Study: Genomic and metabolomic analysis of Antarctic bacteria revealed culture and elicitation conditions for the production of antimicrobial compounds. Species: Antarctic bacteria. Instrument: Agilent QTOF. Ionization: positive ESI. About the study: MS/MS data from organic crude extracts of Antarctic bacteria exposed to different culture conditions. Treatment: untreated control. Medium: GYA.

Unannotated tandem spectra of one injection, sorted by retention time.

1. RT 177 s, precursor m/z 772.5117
<pre>
(772.5137, 100)
(687.4418, 30)
(463.2965, 22)
(688.4460, 13)
(705.4542, 13)
(121.0961, 12)
(379.2430, 12)
(268.7123, 11)
(185.1187, 11)
(365.2346, 11)
(527.3326, 10)
(423.2785, 9)
(383.2328, 8)
(229.1418, 7)
</pre>

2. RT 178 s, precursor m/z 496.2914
<pre>
(496.2940, 100)
(452.4024, 4)
</pre>

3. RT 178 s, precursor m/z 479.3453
<pre>
(479.3500, 100)
(197.2178, 5)
(129.0868, 3)
(468.4577, 2)
(212.0885, 1)
(256.1812, 1)
(465.4155, 1)
(465.3758, 1)
(463.3901, 1)
</pre>

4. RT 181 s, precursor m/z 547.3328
<pre>
(547.3386, 100)
(133.0866, 28)
(177.0900, 18)
(243.1480, 17)
(343.3492, 13)
(178.0972, 12)
(155.1046, 12)
(194.0723, 12)
(449.4291, 11)
(404.2846, 9)
(239.1425, 8)
(265.1471, 7)
(529.3801, 7)
(223.0980, 6)
</pre>

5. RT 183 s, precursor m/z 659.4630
<pre>
(659.4688, 100)
(588.3710, 5)
(628.3765, 5)
(130.0611, 5)
(492.2836, 4)
(644.4286, 3)
(642.3416, 3)
(311.2843, 3)
(582.3251, 3)
(585.1572, 2)
(602.3959, 2)
(487.3090, 2)
(657.1546, 1)
(447.3808, 1)
</pre>

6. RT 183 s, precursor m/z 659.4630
<pre>
(659.4648, 100)
(435.2311, 76)
(308.2913, 22)
(356.1851, 13)
(447.3161, 12)
(607.4011, 12)
(222.1243, 10)
(388.2304, 8)
(605.3533, 7)
(382.1364, 7)
(222.0840, 6)
(643.4118, 5)
(644.4699, 4)
</pre>

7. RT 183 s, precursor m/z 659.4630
<pre>
(659.4724, 100)
(435.2342, 69)
(495.2518, 28)
(249.0322, 22)
(341.1284, 21)
(119.0840, 20)
(612.1702, 20)
(431.6829, 19)
(279.1842, 16)
(504.3004, 15)
(370.2464, 12)
(217.1434, 12)
(309.2709, 12)
(256.0867, 12)
</pre>

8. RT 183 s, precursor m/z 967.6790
<pre>
(967.6793, 100)
(913.5020, 85)
(600.4722, 48)
(900.7439, 36)
(915.5023, 28)
(923.7114, 28)
(935.2747, 27)
(950.6053, 23)
(885.5625, 22)
(784.2147, 22)
(915.5403, 22)
(876.5079, 21)
(965.7761, 20)
(709.3575, 19)
</pre>

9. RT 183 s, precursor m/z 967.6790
<pre>
(915.5261, 100)
(259.1780, 98)
(59.0448, 82)
(364.1844, 82)
(601.3537, 81)
(221.1102, 79)
(178.0910, 68)
(837.4899, 67)
(914.1599, 64)
(515.2696, 64)
(599.3445, 62)
(876.5204, 60)
(294.1698, 60)
(607.2422, 59)
</pre>

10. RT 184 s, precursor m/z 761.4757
<pre>
(761.4842, 100)
</pre>

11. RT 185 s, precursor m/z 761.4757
<pre>
(761.4844, 100)
</pre>

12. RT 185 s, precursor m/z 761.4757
<pre>
(761.4842, 100)
(743.4708, 1)
(211.8461, 1)
</pre>

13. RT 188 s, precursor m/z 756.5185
<pre>
(756.5240, 100)
(185.1126, 8)
(672.4554, 8)
(293.2056, 8)
(149.0936, 7)
(737.5501, 7)
(419.2767, 6)
(689.4694, 5)
(135.0772, 5)
(671.4499, 4)
(461.3365, 3)
(690.4517, 3)
(485.2734, 3)
(707.4767, 3)
</pre>

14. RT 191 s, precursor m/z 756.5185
<pre>
(756.5278, 100)
(689.4616, 62)
(653.4517, 40)
(253.1750, 35)
(492.3526, 35)
(185.1132, 34)
(707.4722, 29)
(671.4562, 28)
(335.2089, 27)
(187.1233, 23)
(175.1417, 22)
(276.1188, 19)
(87.0446, 18)
(119.0839, 18)
</pre>

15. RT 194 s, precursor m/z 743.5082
<pre>
(248.1665, 100)
(265.1821, 86)
(516.3298, 79)
(123.0792, 73)
(266.1865, 72)
(208.1402, 69)
(331.2233, 57)
(125.0986, 56)
(107.0845, 54)
(658.4208, 52)
(223.1311, 48)
(410.6613, 48)
(168.1080, 47)
(729.4514, 47)
</pre>

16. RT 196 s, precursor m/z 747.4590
<pre>
(747.4618, 100)
(729.4739, 1)
</pre>

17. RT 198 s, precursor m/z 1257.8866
<pre>
(1257.8851, 100)
(1249.9803, 1)
(1255.1726, 1)
(1251.1112, 1)
(504.0981, 1)
(1249.8250, 1)
</pre>

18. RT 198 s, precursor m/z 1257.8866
<pre>
(1257.8988, 100)
(1186.6743, 1)
(1129.6190, 1)
(926.6055, 1)
(1255.7596, 1)
(578.3762, 1)
</pre>

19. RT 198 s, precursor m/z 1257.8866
<pre>
(1257.8943, 100)
(87.0448, 14)
(59.0510, 13)
(931.5624, 6)
(603.4135, 6)
(915.6321, 5)
(988.5645, 5)
(1172.6724, 4)
(672.4069, 4)
(1253.6051, 3)
(1256.2712, 3)
(1017.5291, 3)
(973.6075, 2)
(1251.9039, 1)
</pre>

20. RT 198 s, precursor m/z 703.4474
<pre>
(703.4557, 100)
</pre>

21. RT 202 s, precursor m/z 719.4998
<pre>
(719.5056, 100)
(435.2333, 11)
(436.2461, 2)
(257.1834, 2)
(453.2422, 2)
(207.1733, 1)
(513.3640, 1)
(687.5267, 1)
(703.4029, 1)
(426.3274, 1)
(630.4931, 1)
(143.0849, 1)
(628.4771, 1)
(241.1928, 1)
</pre>

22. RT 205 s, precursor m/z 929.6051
<pre>
(929.6132, 100)
(563.0867, 3)
(367.2647, 2)
(220.1092, 2)
(744.6071, 2)
(928.0955, 1)
(923.9163, 1)
(59.0495, 1)
(924.1388, 1)
</pre>

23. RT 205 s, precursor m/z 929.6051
<pre>
(929.6151, 100)
(59.0503, 7)
(408.9609, 6)
(313.7238, 5)
(884.7823, 3)
(546.4649, 3)
(910.9536, 3)
(617.3647, 3)
(740.5701, 3)
(923.9181, 2)
(323.1828, 2)
(774.6539, 2)
(743.6265, 2)
(925.6005, 2)
</pre>

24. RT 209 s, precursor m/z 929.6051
<pre>
(929.6187, 100)
(87.0426, 14)
(748.5412, 13)
(117.0879, 9)
(673.4485, 6)
(815.5999, 6)
(756.6090, 6)
(883.7005, 6)
(673.4205, 6)
(259.1564, 5)
(663.6087, 4)
(855.7605, 4)
(916.5238, 3)
(743.5975, 2)
</pre>

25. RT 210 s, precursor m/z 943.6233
<pre>
(943.6318, 100)
(673.4092, 5)
(219.1010, 4)
(673.4305, 3)
(909.7117, 2)
(666.0922, 1)
(118.0973, 1)
(671.5204, 1)
(710.4732, 1)
(558.5987, 1)
(507.4605, 1)
(815.0773, 1)
(939.0821, 1)
(938.1922, 1)
</pre>

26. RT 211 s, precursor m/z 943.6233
<pre>
(943.6316, 100)
(409.0951, 3)
(645.3573, 2)
(379.2302, 2)
(59.0499, 2)
(633.4199, 2)
(643.7922, 2)
(60.0568, 2)
(101.0933, 1)
(617.3652, 1)
(379.2556, 1)
(781.5918, 1)
(801.6184, 1)
(814.5739, 1)
</pre>

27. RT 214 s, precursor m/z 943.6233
<pre>
(943.6268, 100)
(145.0813, 5)
(87.0416, 4)
(425.9687, 3)
(417.2521, 3)
(584.3669, 2)
(787.0685, 2)
(534.3821, 2)
(229.1358, 2)
(599.3358, 2)
(756.6110, 2)
(361.2528, 2)
(786.5698, 1)
(911.6022, 1)
</pre>

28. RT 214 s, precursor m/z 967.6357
<pre>
(967.6476, 100)
(711.4033, 11)
(712.4045, 4)
(117.0875, 3)
(923.7316, 3)
(939.7283, 2)
(961.3260, 2)
(874.9969, 2)
(961.4328, 2)
(949.1746, 1)
(535.3286, 1)
(960.3403, 1)
(962.7642, 1)
(961.9797, 1)
</pre>

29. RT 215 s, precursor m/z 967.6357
<pre>
(967.6478, 100)
(711.3979, 22)
(59.0459, 9)
(712.4125, 5)
(270.7138, 5)
(484.3753, 5)
(307.2038, 5)
(960.1922, 4)
(484.3380, 4)
(447.3278, 4)
(339.7191, 3)
(729.4106, 3)
(923.1809, 3)
(357.2478, 3)
</pre>

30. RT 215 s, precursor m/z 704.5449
<pre>
(704.5446, 100)
(93.0715, 9)
(119.0838, 7)
(435.3059, 7)
(348.8020, 7)
(319.7695, 7)
(246.1946, 7)
(107.0717, 6)
(140.0772, 6)
(453.3666, 6)
(338.2753, 6)
(687.4336, 6)
(134.1065, 6)
(289.2396, 5)
</pre>

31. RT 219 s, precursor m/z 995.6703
<pre>
(711.4003, 100)
(712.4021, 49)
(995.6805, 24)
(713.4113, 12)
(281.0454, 10)
(116.0784, 7)
(277.2061, 6)
(667.3973, 5)
(730.4362, 5)
(924.4333, 5)
(270.9780, 5)
(432.0259, 5)
(59.0475, 4)
(89.0601, 4)
</pre>

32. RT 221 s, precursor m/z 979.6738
<pre>
(979.6833, 100)
(695.4119, 8)
(696.4167, 2)
(977.4327, 1)
(964.7728, 1)
(932.0167, 1)
(825.1180, 1)
</pre>

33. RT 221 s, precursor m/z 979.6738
<pre>
(979.6816, 100)
(695.4102, 15)
(696.4125, 4)
(713.4234, 2)
(219.1672, 2)
(60.0498, 1)
(976.3840, 1)
(294.1406, 1)
(851.5962, 1)
(337.2500, 1)
(113.9001, 1)
(678.0496, 1)
</pre>

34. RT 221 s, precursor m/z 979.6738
<pre>
(695.4124, 100)
(696.4117, 40)
(979.6765, 25)
(697.4191, 8)
</pre>

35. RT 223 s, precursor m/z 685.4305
<pre>
(685.4359, 100)
</pre>

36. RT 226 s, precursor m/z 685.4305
<pre>
(685.4376, 100)
(685.5435, 2)
(685.9229, 1)
(685.5856, 1)
</pre>

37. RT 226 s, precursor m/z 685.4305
<pre>
(685.4359, 100)
(685.7985, 1)
(685.3692, 1)
(685.6531, 1)
(684.8098, 1)
(685.5792, 1)
</pre>

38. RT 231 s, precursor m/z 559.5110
<pre>
(559.5153, 100)
(559.3751, 1)
</pre>

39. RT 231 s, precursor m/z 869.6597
<pre>
(87.0413, 100)
(865.3356, 68)
(864.4009, 51)
(861.1708, 48)
(519.3270, 27)
(690.5684, 27)
(662.5798, 25)
</pre>

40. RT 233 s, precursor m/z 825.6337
<pre>
(825.6403, 100)
(821.3973, 1)
(743.8038, 1)
(72.0868, 1)
(730.3640, 1)
</pre>

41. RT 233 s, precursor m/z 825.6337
<pre>
(825.6377, 100)
(535.4705, 3)
(685.4446, 2)
(165.1051, 2)
(821.6946, 2)
(820.5510, 1)
(555.4526, 1)
(708.4385, 1)
(820.5963, 1)
(407.9809, 1)
(657.4653, 1)
(422.5176, 1)
(611.1776, 1)
(820.4858, 1)
</pre>

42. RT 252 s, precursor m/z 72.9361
<pre>
(55.9349, 100)
(72.9365, 73)
(56.9406, 20)
</pre>
